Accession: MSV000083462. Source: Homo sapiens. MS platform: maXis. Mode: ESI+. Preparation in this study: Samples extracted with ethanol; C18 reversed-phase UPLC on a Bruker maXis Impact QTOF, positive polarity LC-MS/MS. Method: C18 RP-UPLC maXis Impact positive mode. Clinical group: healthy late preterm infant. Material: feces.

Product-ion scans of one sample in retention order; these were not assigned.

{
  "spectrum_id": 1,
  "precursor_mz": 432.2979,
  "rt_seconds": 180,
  "ms2": [[89.0635, 100], [133.0908, 95], [177.1183, 29], [415.2700, 11], [87.0477, 7], [249.0739, 6], [134.0944, 5], [90.0657, 5], [221.1462, 4], [231.0649, 4], [303.0992, 3], [371.2423, 3], [107.0751, 3], [175.1023, 2]]
}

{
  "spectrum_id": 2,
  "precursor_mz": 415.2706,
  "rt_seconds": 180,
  "ms2": [[89.0634, 100], [202.1153, 85], [133.0913, 78], [216.1310, 42], [239.1352, 36], [123.1213, 24], [145.0561, 24], [177.1192, 20], [159.0726, 15], [115.0433, 12], [228.1316, 10], [231.0615, 9], [249.0758, 9], [241.0820, 8], [86.1009, 8], [259.0943, 7], [99.0466, 7], [90.0667, 7]]
}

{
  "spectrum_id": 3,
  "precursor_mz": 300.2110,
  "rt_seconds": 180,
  "ms2": [[202.1153, 100], [102.0950, 78], [123.1218, 55], [145.0553, 54], [231.0635, 32], [216.1320, 23], [249.0745, 23], [213.0510, 19], [159.0725, 19], [81.0730, 18], [193.1456, 18], [84.0845, 16], [99.0470, 13], [203.1176, 11], [267.1795, 7], [228.1312, 7], [115.0437, 7], [103.0989, 6]]
}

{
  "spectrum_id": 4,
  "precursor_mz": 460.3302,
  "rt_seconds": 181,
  "ms2": [[305.1028, 100], [249.0737, 78], [231.0642, 51], [287.0912, 42], [247.0959, 17], [213.0529, 14], [133.0901, 10], [177.1207, 9], [306.1028, 9], [203.0858, 9], [89.0632, 9], [458.2078, 7], [250.0823, 7], [127.0453, 6], [283.1618, 6], [232.0677, 6], [229.0825, 5], [271.1249, 5]]
}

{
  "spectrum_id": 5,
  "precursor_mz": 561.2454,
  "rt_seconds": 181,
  "ms2": [[387.1487, 100], [249.0748, 88], [231.0629, 44], [388.1512, 17], [213.0519, 12], [250.0779, 7], [337.1188, 6], [405.1598, 5], [232.0671, 4], [389.1571, 4], [267.0845, 3], [128.1116, 2], [241.1989, 2]]
}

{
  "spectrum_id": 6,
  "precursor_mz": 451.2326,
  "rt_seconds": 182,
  "ms2": [[451.2337, 100], [393.2282, 20], [435.2368, 5], [265.1512, 3], [394.2261, 3], [157.0839, 3], [194.1249, 3], [175.0935, 3], [225.1167, 3], [231.0642, 2], [151.0435, 2], [286.1335, 2], [158.0669, 2], [347.1072, 2], [207.1046, 2], [239.0919, 2], [259.0977, 2], [239.1335, 2]]
}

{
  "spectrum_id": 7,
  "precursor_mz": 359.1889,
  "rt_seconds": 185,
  "ms2": [[235.0948, 100], [217.0835, 73], [163.0824, 37], [233.0797, 34], [105.0380, 26], [199.0713, 22], [215.0665, 16], [236.0988, 10], [181.0585, 7], [86.1009, 7], [218.0860, 6], [164.0849, 6], [234.0815, 4], [357.2169, 4], [203.0708, 4], [215.0404, 3], [197.0525, 3], [221.0780, 3]]
}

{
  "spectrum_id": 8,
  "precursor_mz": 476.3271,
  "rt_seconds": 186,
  "ms2": [[133.0913, 100], [89.0635, 78], [177.1194, 40], [459.2993, 14], [134.0943, 8], [221.1471, 6], [87.0487, 6], [178.1230, 4], [216.1321, 4], [90.0673, 4], [131.0756, 3], [415.2702, 3], [460.3055, 3], [265.1768, 3], [175.1031, 2], [107.0749, 2], [327.2144, 2], [249.1273, 2]]
}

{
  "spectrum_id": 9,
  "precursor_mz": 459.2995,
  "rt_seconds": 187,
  "ms2": [[89.0633, 100], [133.0912, 83], [177.1193, 23], [134.0959, 5], [90.0666, 4], [87.0481, 4], [107.0743, 3], [249.1192, 3], [117.0952, 3], [221.1503, 2], [246.1417, 2], [175.1054, 2]]
}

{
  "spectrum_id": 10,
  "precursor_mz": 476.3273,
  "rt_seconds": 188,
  "ms2": [[133.0915, 100], [89.0636, 83], [177.1197, 35], [260.1252, 25], [459.3011, 11], [216.1315, 11], [134.0964, 9], [221.1467, 7], [87.0472, 7], [203.0631, 7], [474.2527, 7], [123.1208, 7], [249.1239, 7], [103.0434, 6], [261.1254, 6], [131.0750, 5], [90.0667, 5], [267.1646, 4]]
}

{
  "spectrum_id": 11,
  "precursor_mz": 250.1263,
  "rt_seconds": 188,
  "ms2": [[159.0871, 100], [129.0751, 87], [144.0629, 65], [157.0710, 65], [141.0754, 63], [170.0794, 60], [128.0674, 57], [204.0867, 57], [203.0788, 54], [187.0832, 47], [131.0912, 45], [171.0869, 33], [142.0832, 32], [173.0660, 32], [145.0705, 31], [158.0785, 30], [189.0623, 28], [161.0662, 23]]
}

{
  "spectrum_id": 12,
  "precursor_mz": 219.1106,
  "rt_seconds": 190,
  "ms2": [[174.0750, 100], [129.0751, 53], [158.0797, 53], [141.0752, 40], [128.0667, 34], [215.0334, 33], [157.0705, 28], [146.0783, 27], [186.0748, 27], [105.0360, 26], [169.0728, 26], [115.0590, 25], [144.0623, 24], [201.1014, 23], [145.0705, 22], [175.0791, 22], [131.0898, 21], [131.0544, 19]]
}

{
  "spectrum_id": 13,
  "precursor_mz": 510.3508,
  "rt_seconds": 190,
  "ms2": [[197.1362, 100], [296.2093, 74], [169.1410, 62], [181.0574, 20], [395.2839, 17], [267.1674, 16], [297.2130, 16], [265.1164, 14], [198.1384, 13], [171.1567, 11], [116.0754, 10], [170.1445, 9], [479.2655, 8], [281.1470, 8], [367.2841, 8], [70.0681, 6], [199.1515, 6], [265.1556, 5]]
}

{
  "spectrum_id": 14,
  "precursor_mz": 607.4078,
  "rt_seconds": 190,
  "ms2": [[213.1324, 100], [296.2094, 87], [197.1368, 72], [605.2457, 54], [395.2826, 31], [169.1406, 27], [291.1319, 18], [297.2118, 17], [214.1368, 14], [365.1542, 14], [367.2836, 10], [445.2028, 9], [337.1189, 8], [198.1398, 7], [607.4064, 7], [396.2841, 7], [312.2040, 5], [116.0754, 5]]
}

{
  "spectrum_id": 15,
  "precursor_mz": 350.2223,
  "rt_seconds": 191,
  "ms2": [[202.1163, 100], [143.1004, 87], [216.1322, 56], [159.0721, 39], [145.0551, 35], [123.1218, 31], [81.0746, 18], [245.1603, 17], [156.1085, 15], [153.0608, 15], [99.0488, 14], [102.0955, 12], [84.0845, 10], [126.0614, 10], [250.1638, 10], [124.1255, 9], [203.1183, 9], [115.0409, 8]]
}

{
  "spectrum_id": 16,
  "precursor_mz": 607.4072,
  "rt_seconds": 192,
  "ms2": [[296.2095, 100], [213.1321, 96], [197.1370, 76], [291.1321, 49], [395.2827, 45], [605.2464, 42], [169.1409, 33], [365.1516, 33], [214.1353, 20], [337.1190, 18], [267.1667, 18], [367.2872, 15], [297.2126, 14], [396.2849, 10], [198.1406, 10], [607.4099, 7], [292.1381, 6], [295.1664, 6]]
}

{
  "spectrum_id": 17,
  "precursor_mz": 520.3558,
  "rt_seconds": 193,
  "ms2": [[133.0914, 100], [89.0634, 77], [177.1195, 37], [503.3287, 17], [134.0951, 7], [221.1467, 6], [87.0481, 5], [90.0677, 4], [178.1235, 4], [504.3309, 3], [175.1033, 3], [337.1181, 3], [459.3003, 3], [265.1761, 2], [131.0755, 2]]
}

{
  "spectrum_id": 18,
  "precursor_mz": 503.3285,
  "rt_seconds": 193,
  "ms2": [[133.0916, 100], [89.0637, 99], [177.1194, 23], [134.0960, 8], [87.0482, 7], [175.1028, 6], [107.0764, 3], [90.0676, 3], [265.1550, 3], [258.1206, 3], [221.1507, 3], [343.2137, 2], [265.1149, 2], [131.0750, 2]]
}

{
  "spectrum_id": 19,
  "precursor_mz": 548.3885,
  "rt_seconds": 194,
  "ms2": [[337.1192, 100], [133.0915, 97], [177.1198, 51], [89.0633, 41], [307.1669, 38], [548.3836, 35], [503.3256, 31], [181.0567, 30], [323.1585, 28], [338.1241, 18], [233.0886, 15], [221.1492, 14], [291.1284, 13], [249.1266, 12], [87.0479, 12], [305.1424, 11], [349.2378, 11], [504.3309, 10]]
}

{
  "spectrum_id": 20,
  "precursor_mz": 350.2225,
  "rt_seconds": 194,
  "ms2": [[202.1160, 100], [151.0464, 62], [145.0561, 45], [207.0744, 31], [179.0782, 26], [216.1325, 26], [123.1229, 26], [143.0983, 21], [324.2294, 13], [159.0730, 13], [102.0946, 12], [153.0625, 10], [84.0857, 9], [149.0665, 9], [203.1192, 9], [169.1031, 8], [249.1205, 8], [293.1478, 8]]
}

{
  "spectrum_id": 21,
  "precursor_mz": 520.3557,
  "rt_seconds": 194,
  "ms2": [[133.0913, 100], [89.0632, 80], [156.0876, 58], [177.1199, 36], [174.0984, 23], [342.1960, 16], [360.2099, 13], [503.3265, 12], [416.2080, 11], [134.0954, 9], [337.1209, 9], [103.0435, 7], [307.1616, 7], [175.1043, 6], [293.1523, 6], [201.1099, 6], [221.1461, 6], [281.1476, 6]]
}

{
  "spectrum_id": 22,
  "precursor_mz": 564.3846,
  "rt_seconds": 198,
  "ms2": [[133.0919, 100], [89.0639, 54], [177.1199, 42], [547.3586, 19], [221.1483, 7], [134.0953, 6], [548.3602, 6], [564.3855, 6], [337.1197, 5], [175.1039, 5], [87.0478, 5], [178.1234, 4], [131.0756, 3], [265.1753, 3], [309.2047, 3], [90.0679, 2], [503.3288, 2], [327.2178, 2]]
}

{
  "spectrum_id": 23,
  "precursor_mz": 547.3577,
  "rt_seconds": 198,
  "ms2": [[133.0914, 100], [89.0638, 83], [177.1199, 29], [337.1210, 13], [87.0485, 8], [134.0960, 8], [181.0578, 6], [90.0673, 5], [175.1030, 5], [307.1638, 5], [131.0754, 5], [178.1245, 5], [221.1482, 4], [338.1220, 3], [107.0749, 3], [293.1547, 3], [547.3555, 3], [285.1446, 2]]
}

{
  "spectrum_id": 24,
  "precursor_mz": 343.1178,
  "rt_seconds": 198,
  "ms2": [[181.0573, 100], [163.0822, 28], [105.0384, 27], [130.1283, 22], [140.0527, 14], [182.0610, 8], [153.0625, 6], [341.2110, 6], [171.0744, 5], [123.1201, 4], [155.0783, 4], [99.0489, 3], [164.0852, 3], [85.0324, 2], [156.1457, 2], [193.1423, 2], [110.0417, 2], [123.0480, 2]]
}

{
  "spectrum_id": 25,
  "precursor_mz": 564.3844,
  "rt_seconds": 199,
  "ms2": [[133.0914, 100], [89.0637, 66], [177.1192, 43], [547.3568, 17], [319.1207, 13], [337.1197, 10], [249.1233, 9], [307.1658, 9], [221.1475, 7], [87.0478, 7], [134.0958, 6], [323.1599, 5], [338.1874, 5], [301.1107, 5], [175.1044, 5], [548.3638, 5], [267.1675, 4], [564.3811, 4]]
}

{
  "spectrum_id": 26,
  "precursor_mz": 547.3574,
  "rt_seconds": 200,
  "ms2": [[133.0915, 100], [89.0636, 87], [319.1212, 57], [267.1694, 50], [337.1202, 44], [285.1424, 40], [307.1656, 32], [177.1207, 27], [301.1090, 23], [263.0913, 18], [545.2845, 13], [338.1245, 12], [181.0580, 12], [87.0475, 10], [134.0956, 9], [245.0831, 9], [320.1230, 9], [286.1470, 8]]
}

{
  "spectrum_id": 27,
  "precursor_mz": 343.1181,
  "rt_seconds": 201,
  "ms2": [[181.0570, 100], [105.0380, 55], [163.0824, 52], [140.0528, 10], [182.0613, 9], [128.1111, 8], [153.0587, 7], [137.0646, 5], [106.0422, 5], [155.0763, 5], [125.0658, 5], [130.1271, 5], [164.0875, 4], [123.0478, 4], [177.0985, 4], [97.0324, 4], [299.1028, 3], [95.0551, 3]]
}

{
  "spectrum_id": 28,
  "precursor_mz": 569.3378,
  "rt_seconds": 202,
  "ms2": [[569.3398, 100], [323.2114, 13], [213.1312, 12], [128.1123, 11], [267.1674, 9], [243.1455, 7], [337.1227, 6], [215.1481, 6], [408.2292, 5], [323.1613, 4], [245.1061, 4], [249.1237, 4], [324.2119, 3], [307.1624, 3], [253.1286, 3], [86.1005, 3], [181.0565, 3], [196.1410, 2]]
}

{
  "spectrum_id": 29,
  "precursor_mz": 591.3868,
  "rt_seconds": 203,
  "ms2": [[133.0916, 100], [89.0636, 57], [177.1204, 31], [134.0953, 9], [267.1675, 8], [221.1479, 7], [87.0480, 6], [178.1225, 6], [131.0758, 5], [337.1185, 4], [90.0676, 3], [351.1968, 3], [117.0952, 3], [365.1527, 3], [275.1358, 2], [175.1044, 2], [103.0443, 2]]
}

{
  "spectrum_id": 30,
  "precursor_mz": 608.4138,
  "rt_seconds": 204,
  "ms2": [[267.1691, 100], [133.0918, 87], [89.0639, 58], [177.1200, 42], [591.3872, 20], [268.1718, 14], [365.1538, 12], [608.4129, 9], [221.1481, 8], [87.0481, 8], [293.1721, 6], [134.0959, 5], [592.3910, 4], [175.1046, 4], [367.2256, 4], [309.2051, 3], [367.1922, 3], [90.0674, 3]]
}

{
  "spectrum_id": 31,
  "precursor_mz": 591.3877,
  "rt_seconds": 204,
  "ms2": [[133.0923, 100], [89.0643, 64], [177.1202, 34], [267.1693, 31], [351.1938, 15], [337.1232, 13], [301.1454, 12], [349.1776, 11], [87.0486, 11], [351.1584, 10], [131.0782, 9], [175.1022, 9], [275.1014, 8], [86.1012, 7], [181.0572, 7], [279.1355, 6], [221.1527, 6], [178.1236, 6]]
}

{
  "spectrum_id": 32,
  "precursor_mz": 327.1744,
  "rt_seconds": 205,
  "ms2": [[137.0655, 100], [163.0827, 33], [301.1455, 27], [247.0973, 25], [325.2159, 22], [131.0553, 21], [229.0841, 19], [133.0709, 18], [151.0822, 16], [203.0679, 16], [283.1348, 16], [135.0854, 12], [145.0730, 11], [105.0742, 9], [185.0578, 7], [122.0418, 7], [103.0596, 6], [181.0595, 6]]
}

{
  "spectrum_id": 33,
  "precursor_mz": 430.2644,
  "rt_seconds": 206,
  "ms2": [[216.1329, 100], [159.0722, 36], [123.1225, 18], [115.0443, 12], [217.1356, 12], [430.2641, 9], [102.0956, 8], [99.0478, 7], [242.1468, 6], [176.1002, 4], [81.0737, 4], [84.0853, 3], [319.1217, 3], [263.0901, 2]]
}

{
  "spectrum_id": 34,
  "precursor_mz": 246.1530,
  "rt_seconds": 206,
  "ms2": [[125.1015, 100], [97.1060, 89], [107.0890, 42], [79.0577, 40], [83.0887, 37], [81.0745, 33], [189.1202, 27], [227.1389, 25], [171.1101, 24], [135.0864, 20], [101.0997, 13], [126.1057, 11], [91.0588, 10], [153.0985, 10], [98.1094, 10], [83.0508, 8], [69.0743, 7], [93.0732, 7]]
}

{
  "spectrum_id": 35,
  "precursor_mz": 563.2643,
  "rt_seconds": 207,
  "ms2": [[319.1208, 100], [301.1108, 36], [263.0922, 29], [247.1063, 15], [320.1249, 14], [245.0798, 14], [337.1220, 12], [267.1653, 11], [305.1514, 6], [321.1365, 6], [563.2703, 6], [302.1148, 5], [285.1463, 4], [317.0828, 3], [89.0639, 3], [264.0952, 3], [261.0518, 3], [133.0921, 3]]
}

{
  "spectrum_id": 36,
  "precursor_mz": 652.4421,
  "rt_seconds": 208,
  "ms2": [[133.0919, 100], [337.1204, 75], [89.0639, 60], [177.1197, 42], [635.4160, 22], [338.1235, 13], [652.4419, 12], [221.1481, 9], [134.0955, 9], [175.1051, 7], [131.0759, 7], [636.4184, 6], [87.0488, 6], [265.1777, 5], [307.1672, 5], [178.1235, 4], [309.2060, 3], [90.0666, 3]]
}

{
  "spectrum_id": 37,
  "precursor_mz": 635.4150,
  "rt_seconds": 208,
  "ms2": [[133.0916, 100], [89.0642, 75], [177.1200, 32], [323.1602, 21], [321.1473, 20], [351.1914, 16], [291.1320, 12], [337.1188, 12], [307.1616, 9], [213.1324, 7], [134.0961, 7], [123.0486, 7], [221.1495, 7], [365.1531, 7], [175.1031, 7], [322.1492, 6], [353.2117, 6], [131.0746, 5]]
}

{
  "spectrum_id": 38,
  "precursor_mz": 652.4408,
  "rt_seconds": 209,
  "ms2": [[337.1199, 100], [133.0921, 25], [338.1230, 20], [89.0640, 12], [307.1650, 11], [177.1200, 8], [635.4167, 4], [351.1944, 3], [337.1758, 3], [652.4483, 3], [213.1342, 3], [353.2129, 3], [103.0436, 3], [367.1895, 3], [367.2235, 3], [309.1817, 2], [369.2400, 2], [339.1253, 2]]
}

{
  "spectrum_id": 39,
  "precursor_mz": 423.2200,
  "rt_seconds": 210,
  "ms2": [[167.0774, 100], [168.0798, 11], [193.0949, 11], [163.0817, 10], [423.2203, 7], [161.0660, 4], [201.0977, 4], [133.0705, 4], [131.0554, 4], [181.0941, 4], [187.0822, 4], [233.1272, 4], [107.0529, 3], [219.1115, 3], [123.0482, 3], [105.0733, 3], [205.0942, 3], [180.9992, 2]]
}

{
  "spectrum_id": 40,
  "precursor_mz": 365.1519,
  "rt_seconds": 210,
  "ms2": [[365.1541, 100], [245.0767, 39], [349.2103, 37], [363.1958, 30], [263.0888, 30], [149.0659, 22], [137.0669, 19], [151.0435, 19], [363.1576, 18], [211.1010, 17], [227.0674, 16], [109.0697, 14], [233.0890, 14], [271.1026, 14], [133.1077, 14], [139.0812, 13], [205.1308, 12], [105.0372, 12]]
}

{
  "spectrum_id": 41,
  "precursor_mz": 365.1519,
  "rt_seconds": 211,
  "ms2": [[349.2131, 100], [363.1958, 94], [263.0920, 74], [105.0391, 73], [125.1015, 61], [363.1582, 59], [245.0804, 48], [149.0667, 47], [211.1037, 36], [139.1188, 34], [153.0976, 34], [179.0770, 34], [159.0851, 33], [137.0624, 31], [307.1638, 30], [109.1053, 29], [227.0650, 28], [95.0537, 27]]
}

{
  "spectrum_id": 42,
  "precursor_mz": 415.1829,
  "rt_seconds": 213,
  "ms2": [[263.0917, 100], [245.0806, 90], [227.0686, 26], [264.0959, 12], [246.0834, 10], [415.1820, 7], [281.1045, 6], [209.0593, 6], [189.0516, 4], [171.0392, 3], [228.0725, 3], [207.0647, 3], [265.0963, 2]]
}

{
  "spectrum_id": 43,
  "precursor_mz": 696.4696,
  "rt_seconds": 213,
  "ms2": [[133.0912, 100], [511.2443, 46], [177.1190, 44], [89.0641, 42], [696.4651, 16], [679.4423, 15], [221.1466, 11], [513.2608, 10], [512.2468, 9], [415.1810, 9], [263.0916, 8], [87.0480, 8], [175.1044, 8], [509.2279, 7], [409.2372, 7], [178.1253, 6], [341.1395, 6], [131.0733, 6]]
}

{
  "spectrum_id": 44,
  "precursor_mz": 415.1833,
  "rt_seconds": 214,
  "ms2": [[263.0920, 100], [245.0813, 82], [227.0691, 31], [246.0855, 10], [281.1036, 8], [264.0952, 8], [415.1833, 6], [209.0557, 6], [171.0402, 5], [184.1404, 4], [228.0768, 3], [413.2352, 3], [158.1234, 3], [189.0482, 3], [203.0713, 3], [265.0977, 3], [123.0849, 2], [211.1081, 2]]
}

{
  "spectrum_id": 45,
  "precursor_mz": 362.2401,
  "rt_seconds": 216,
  "ms2": [[89.0635, 100], [163.0829, 89], [133.0929, 69], [105.0376, 68], [73.0324, 37], [102.0725, 24], [184.0507, 22], [124.0866, 17], [106.0424, 15], [177.1200, 14], [137.0645, 13], [80.0587, 13], [164.0865, 11], [111.0846, 11], [181.0573, 10], [146.1018, 9], [263.0933, 9], [125.1023, 8]]
}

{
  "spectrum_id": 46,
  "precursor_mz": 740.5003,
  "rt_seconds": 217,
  "ms2": [[133.0918, 100], [89.0639, 45], [177.1199, 44], [723.4697, 23], [740.5021, 22], [221.1472, 12], [175.1045, 8], [134.0950, 7], [87.0491, 7], [724.4802, 6], [430.2213, 5], [131.0767, 5], [409.2386, 5], [178.1237, 5], [265.1740, 5], [353.2287, 4], [219.1314, 4], [309.2039, 4]]
}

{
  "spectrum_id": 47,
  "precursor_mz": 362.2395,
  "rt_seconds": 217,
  "ms2": [[163.0824, 100], [105.0382, 86], [345.1969, 72], [89.0635, 30], [273.1362, 22], [133.0921, 21], [167.0756, 18], [233.1033, 15], [189.1210, 13], [346.2036, 13], [255.1250, 12], [181.0579, 10], [245.0817, 10], [137.0675, 10], [219.0794, 10], [153.0996, 9], [202.1142, 9], [125.1069, 9]]
}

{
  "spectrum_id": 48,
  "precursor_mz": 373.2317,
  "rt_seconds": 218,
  "ms2": [[114.0960, 100], [128.1125, 76], [227.1850, 25], [149.0670, 22], [194.1250, 17], [86.0998, 13], [181.1791, 10], [212.1362, 10], [115.0995, 10], [228.1881, 9], [129.1148, 9], [72.0851, 9], [199.1856, 7], [105.0392, 7], [283.1042, 6], [273.1939, 6], [135.1216, 5], [182.0598, 5]]
}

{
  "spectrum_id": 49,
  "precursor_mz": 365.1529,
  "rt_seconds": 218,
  "ms2": [[363.2064, 100], [345.1968, 41], [365.1555, 31], [233.1049, 14], [349.2162, 14], [347.1970, 9], [99.0499, 7], [105.0385, 7], [149.0658, 6], [89.0636, 6], [167.0797, 6], [147.1221, 6], [346.1968, 5], [273.0402, 5], [219.0872, 5], [247.1089, 5], [125.1010, 4], [223.1491, 4]]
}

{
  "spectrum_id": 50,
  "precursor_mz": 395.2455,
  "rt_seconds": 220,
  "ms2": [[89.0638, 100], [133.0911, 68], [177.1212, 37], [393.2111, 19], [124.0907, 16], [102.0726, 15], [134.0954, 11], [80.0587, 10], [204.0521, 10], [144.0825, 9], [105.0400, 9], [379.2478, 9], [87.0491, 8], [175.1024, 8], [160.1181, 8], [347.1853, 7], [204.1131, 7], [195.1240, 7]]
}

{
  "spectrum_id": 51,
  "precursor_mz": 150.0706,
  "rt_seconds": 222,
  "ms2": [[105.0401, 100], [95.0539, 30], [77.0429, 22], [106.0435, 8]]
}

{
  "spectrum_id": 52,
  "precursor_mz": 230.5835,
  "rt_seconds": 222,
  "ms2": [[105.0391, 100], [215.0338, 98], [197.0223, 66], [149.0674, 45], [179.0109, 35], [160.9992, 18], [95.0544, 12], [106.0421, 10], [77.0428, 10], [216.0374, 8], [150.0704, 7], [163.0363, 6], [198.0264, 5], [181.0472, 5], [145.0238, 4], [117.0075, 4], [180.0145, 3], [119.0069, 3]]
}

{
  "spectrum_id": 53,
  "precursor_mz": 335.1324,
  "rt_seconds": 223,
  "ms2": [[230.0821, 100], [105.0388, 85], [215.0338, 57], [285.0794, 50], [197.0223, 36], [267.0679, 35], [149.0672, 22], [179.0108, 21], [163.0361, 20], [207.0645, 15], [181.0475, 14], [225.0763, 10], [145.0245, 9], [160.9996, 9], [249.0560, 7], [286.0826, 7], [106.0422, 6], [231.0840, 5]]
}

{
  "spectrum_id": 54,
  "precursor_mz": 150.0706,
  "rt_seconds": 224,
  "ms2": [[105.0404, 100], [95.0541, 31], [77.0431, 24], [106.0437, 8], [96.0574, 2]]
}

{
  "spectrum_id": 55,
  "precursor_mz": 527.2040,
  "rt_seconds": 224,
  "ms2": [[181.0587, 100], [185.0903, 23], [182.0624, 11], [153.0624, 8], [325.1089, 6], [199.0701, 4], [155.0779, 4], [154.0697, 3], [140.0539, 3], [186.0936, 2], [343.1209, 2]]
}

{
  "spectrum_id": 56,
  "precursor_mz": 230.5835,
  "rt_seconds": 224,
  "ms2": [[105.0390, 100], [215.0340, 84], [197.0222, 60], [149.0672, 52], [179.0106, 34], [160.9994, 16], [95.0538, 11], [106.0426, 10], [216.0364, 9], [77.0429, 7], [163.0357, 6], [150.0709, 6], [198.0257, 5], [181.0468, 4], [117.0067, 4], [119.0074, 3], [145.0250, 3], [56.9699, 3]]
}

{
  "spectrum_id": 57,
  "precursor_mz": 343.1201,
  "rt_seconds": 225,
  "ms2": [[181.0587, 100], [105.0385, 95], [163.0835, 56], [283.0421, 32], [149.0674, 30], [140.0526, 21], [182.0630, 10], [239.0139, 9], [106.0425, 9], [184.1428, 8], [153.0624, 7], [150.9909, 6], [197.0231, 6], [212.9973, 6], [195.0215, 5], [155.0766, 5], [179.0120, 5], [171.0739, 4]]
}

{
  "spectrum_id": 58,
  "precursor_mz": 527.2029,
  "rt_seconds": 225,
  "ms2": [[181.0583, 100], [185.0901, 24], [182.0616, 10], [153.0624, 9], [325.1076, 6], [199.0694, 4], [155.0770, 3], [186.0939, 3], [140.0537, 3], [154.0695, 3], [343.1192, 2]]
}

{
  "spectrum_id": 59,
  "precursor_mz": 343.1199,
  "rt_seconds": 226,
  "ms2": [[105.0384, 100], [181.0582, 91], [163.0836, 88], [109.1076, 13], [149.0653, 12], [164.0869, 12], [140.0525, 12], [283.0434, 11], [184.1425, 10], [106.0402, 8], [173.1264, 8], [109.0688, 8], [155.1158, 7], [155.0782, 6], [247.0968, 6], [182.0602, 6], [212.9950, 6], [95.0891, 6]]
}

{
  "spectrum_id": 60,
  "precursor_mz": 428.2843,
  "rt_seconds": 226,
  "ms2": [[89.0648, 100], [133.0925, 97], [233.0896, 38], [102.0731, 34], [105.0390, 31], [80.0593, 31], [177.1210, 28], [124.0866, 24], [73.0327, 23], [149.0665, 19], [425.2691, 16], [273.0846, 14], [87.0487, 13], [247.0970, 12], [229.0563, 11], [217.0901, 11], [58.0476, 10], [111.0814, 10]]
}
